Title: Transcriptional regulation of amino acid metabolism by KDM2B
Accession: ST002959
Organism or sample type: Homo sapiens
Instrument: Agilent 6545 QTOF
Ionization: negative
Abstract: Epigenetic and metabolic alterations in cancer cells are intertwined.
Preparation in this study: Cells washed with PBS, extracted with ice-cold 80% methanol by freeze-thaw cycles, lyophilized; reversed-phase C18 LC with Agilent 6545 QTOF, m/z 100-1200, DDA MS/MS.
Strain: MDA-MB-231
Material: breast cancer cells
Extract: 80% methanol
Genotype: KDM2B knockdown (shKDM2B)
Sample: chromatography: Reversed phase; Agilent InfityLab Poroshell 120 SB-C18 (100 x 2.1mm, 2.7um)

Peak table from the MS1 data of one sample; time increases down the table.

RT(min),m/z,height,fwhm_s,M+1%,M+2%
26.22,151.060,3.6e4,10,-,-
26.23,352.854,2.5e5,63,-,-
26.23,145.940,8.6e4,45,-,-
26.23,106.021,4.2e4,4,-,-
26.23,220.939,4.3e4,63,-,-
26.24,453.786,4.4e4,55,-,-
26.25,307.855,3.1e5,68,-,-
26.25,484.790,5.9e4,40,-,-
26.25,310.864,5.8e4,48,-,-
26.26,106.942,9.6e4,74,-,-
26.26,311.843,7.0e4,55,-,-
26.26,196.884,5.9e4,30,-,-
26.26,89.924,5.6e4,102,-,-
26.26,303.812,5.1e4,58,-,-
26.26,386.842,4.7e4,45,-,-
26.26,306.869,4.2e4,49,-,-
26.26,182.896,2.7e5,108,-,-
26.26,148.918,8.7e4,114,-,-
26.26,329.810,8.6e4,55,-,-
26.26,298.835,7.7e4,54,-,-
26.26,178.903,5.2e4,38,-,-
26.26,344.867,3.6e4,71,-,-
26.29,308.863,2.9e5,55,-,-
26.29,170.870,1.8e5,102,-,-
26.29,482.789,1.2e5,47,-,-
26.29,126.880,1.1e5,79,-,-
26.29,147.939,7.4e4,70,-,-
26.30,326.830,1.9e5,55,-,-
26.30,334.863,1.2e5,52,-,-
26.30,179.935,8.2e4,147,-,-
26.30,309.857,6.6e4,63,-,-
26.30,335.862,6.1e4,47,-,-
26.30,163.041,5.1e4,52,-,-
26.31,138.906,1.2e5,102,-,-
26.31,128.877,7.6e4,77,-,-
26.31,328.828,7.2e4,59,-,-
26.32,204.943,1.2e5,74,-,-
26.32,331.807,5.3e4,56,-,-
26.33,342.824,4.6e4,47,-,-
26.34,92.919,7.4e4,71,-,-
26.34,408.788,5.2e4,24,-,-
26.34,250.949,4.4e4,63,-,-
26.34,339.838,4.3e4,57,-,-
26.34,554.718,4.3e4,30,-,-
26.35,130.942,1.1e5,69,-,-
26.35,117.018,9.3e4,9,-,-
26.37,340.854,8.8e4,52,-,-
26.37,105.934,4.0e4,12,-,-
26.39,324.859,4.1e4,56,-,-
26.46,153.867,4.5e4,98,-,-
26.54,222.902,5.3e4,128,-,-
26.54,151.021,3.7e4,15,-,-
26.54,168.872,3.6e4,92,-,-
26.55,301.814,7.5e4,57,-,-
26.56,212.873,6.7e4,91,-,-
26.57,134.893,1.3e5,55,-,-
26.59,177.912,9.2e4,137,-,-
26.60,169.880,1.2e5,92,-,-
26.60,166.875,5.8e4,94,-,-
26.60,157.862,5.7e4,13,-,-
26.61,201.844,4.3e4,51,-,-
26.61,214.870,4.2e4,84,-,-
26.61,120.895,4.1e4,83,-,-
26.62,167.883,1.7e5,94,-,-
26.66,118.898,1.1e5,94,-,-
26.67,159.851,5.4e4,94,-,-
26.80,163.041,5.1e4,15,-,-
26.94,92.927,5.3e4,15,-,-
26.95,117.018,8.6e4,29,-,-
26.98,134.864,1.9e5,23,-,-
26.99,132.866,3.4e5,24,-,-
27.12,223.899,1.6e5,110,-,-
27.13,164.904,3.6e4,5,-,-
27.23,482.789,4.4e4,13,-,-
27.24,92.918,5.5e4,19,-,-
27.27,164.904,3.9e4,4,-,-
27.31,163.005,4.1e4,4,-,-
27.34,116.927,8.9e4,6,-,-
27.35,163.041,4.6e4,16,-,-
27.42,92.928,3.9e4,3,-,-
27.47,196.884,3.6e4,11,-,-
27.49,117.018,9.3e4,26,-,-
27.50,116.927,8.4e4,10,-,-
27.58,90.018,3.7e4,13,-,-
27.60,163.041,4.3e4,7,-,-
27.73,116.927,8.6e4,11,-,-
27.73,163.041,4.4e4,10,-,-
27.82,117.018,9.0e4,9,-,-
28.01,116.927,9.0e4,15,-,-
28.11,177.844,5.0e4,3,-,-
28.13,117.018,8.9e4,8,-,-
28.13,163.005,5.0e4,44,-,-
28.20,177.844,5.2e4,8,-,-
28.26,179.935,5.3e4,21,-,-
28.27,177.912,5.4e4,5,-,-
28.27,163.005,4.7e4,25,-,-
28.43,177.912,5.5e4,11,-,-
28.44,117.018,9.5e4,5,-,-
28.46,151.021,3.7e4,39,-,-
28.58,222.852,3.7e4,35,-,-
